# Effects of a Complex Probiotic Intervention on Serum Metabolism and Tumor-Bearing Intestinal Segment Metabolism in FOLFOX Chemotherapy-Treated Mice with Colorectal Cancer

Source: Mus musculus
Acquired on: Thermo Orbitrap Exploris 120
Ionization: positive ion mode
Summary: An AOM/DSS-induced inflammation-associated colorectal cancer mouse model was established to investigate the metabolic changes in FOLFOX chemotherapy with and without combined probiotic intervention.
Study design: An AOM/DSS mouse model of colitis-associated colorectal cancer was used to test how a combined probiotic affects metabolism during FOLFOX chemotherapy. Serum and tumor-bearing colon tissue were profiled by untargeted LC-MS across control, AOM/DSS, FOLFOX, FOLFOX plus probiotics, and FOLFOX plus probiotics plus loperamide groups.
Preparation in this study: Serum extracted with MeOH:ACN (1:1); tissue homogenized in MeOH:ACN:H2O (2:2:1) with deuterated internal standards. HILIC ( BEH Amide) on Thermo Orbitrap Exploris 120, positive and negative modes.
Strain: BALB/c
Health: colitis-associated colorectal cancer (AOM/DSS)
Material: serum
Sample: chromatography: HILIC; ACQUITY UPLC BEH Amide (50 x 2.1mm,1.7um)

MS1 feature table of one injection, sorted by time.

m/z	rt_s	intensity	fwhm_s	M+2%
195.149	59	6.7e4	12	-
166.050	59	6.5e4	11	-
151.061	60	9.2e5	6	-
283.104	60	6.5e5	5	-
138.055	60	4.8e5	5	-
186.076	60	4.4e5	5	-
184.003	60	1.4e5	18	-
425.158	60	1.1e5	6	-
206.093	60	9.6e4	17	-
98.060	60	9.6e4	5	-
179.118	60	8.3e4	16	-
89.079	60	6.8e4	10	-
218.211	60	1.1e6	5	-
140.002	60	7.0e5	26	-
200.997	60	1.8e5	28	-
409.183	60	1.3e5	7	-
226.069	60	1.1e5	3	-
174.051	60	9.6e4	6	-
893.562	60	7.6e4	6	-
114.091	61	5.1e5	27	-
181.029	61	3.4e5	27	-
650.440	61	1.9e5	17	-
118.069	61	8.0e4	12	-
275.277	61	7.5e4	11	-
361.129	61	6.3e4	8	-
160.060	62	4.8e5	29	-
158.013	62	2.5e5	25	-
517.204	62	1.4e5	4	-
98.975	62	1.4e5	17	-
146.081	62	1.1e5	7	-
157.975	62	9.7e4	11	-
321.123	62	8.4e4	11	-
354.337	62	6.9e4	8	-
514.358	62	6.7e4	5	-
251.103	62	6.7e4	7	-
109.059	62	5.7e4	4	-
206.081	62	2.6e5	5	-
117.066	62	7.9e4	5	-
128.107	62	5.8e4	7	-
176.071	63	2.1e6	5	-
233.092	63	3.9e5	26	-
104.107	63	3.0e5	7	-
257.090	63	3.0e5	6	-
165.051	63	2.2e5	21	-
375.130	63	2.1e5	7	-
234.101	63	1.7e5	5	-
418.165	63	1.4e5	3	-
217.097	63	1.0e5	5	-
469.208	63	1.0e5	3	-
74.094	63	1.0e5	17	-
224.018	63	8.1e4	5	-
236.105	63	6.9e4	3	-
222.020	64	9.9e5	6	-
206.046	64	7.5e5	5	-
199.999	64	3.1e5	15	-
273.064	64	2.6e5	7	-
158.973	64	1.7e5	14	-
174.055	64	1.2e5	16	-
176.983	64	7.4e4	9	-
127.087	64	7.4e4	9	-
170.096	64	7.1e4	9	-
139.915	64	2.0e5	19	-
311.074	64	1.6e5	3	-
506.324	64	1.2e5	12	-
757.593	64	1.0e5	12	-
249.087	64	1.0e5	6	-
142.035	64	8.7e4	15	-
123.941	64	7.6e4	7	-
854.555	64	6.4e4	5	-
199.001	65	4.6e5	29	-
386.200	65	3.4e5	10	-
776.561	65	1.5e5	11	-
107.967	65	1.1e5	8	-
293.029	65	1.1e5	3	-
239.149	65	7.5e4	10	-
183.061	65	6.3e4	6	-
227.175	65	5.6e4	5	-
512.468	66	3.5e5	11	-
252.003	66	1.4e5	5	-
339.134	66	1.2e5	15	-
327.048	66	7.5e4	3	-
249.028	67	3.2e5	5	-
289.092	67	1.3e5	5	-
126.066	67	8.6e4	7	-
829.621	67	8.5e4	3	-
416.301	68	7.1e5	4	-
324.059	68	6.9e5	3	-
409.199	68	4.9e5	5	-
243.098	68	4.7e5	6	-
162.066	68	3.6e5	20	-
136.062	68	2.7e5	7	-
554.324	68	2.3e5	12	-
379.223	68	1.8e5	17	-
204.086	68	1.6e5	9	-
510.452	68	1.4e5	8	-
414.285	68	1.3e5	3	-
530.324	68	1.3e5	7	-
513.471	68	1.1e5	9	-
482.325	68	1.1e5	11	-
213.149	68	9.7e4	3	-
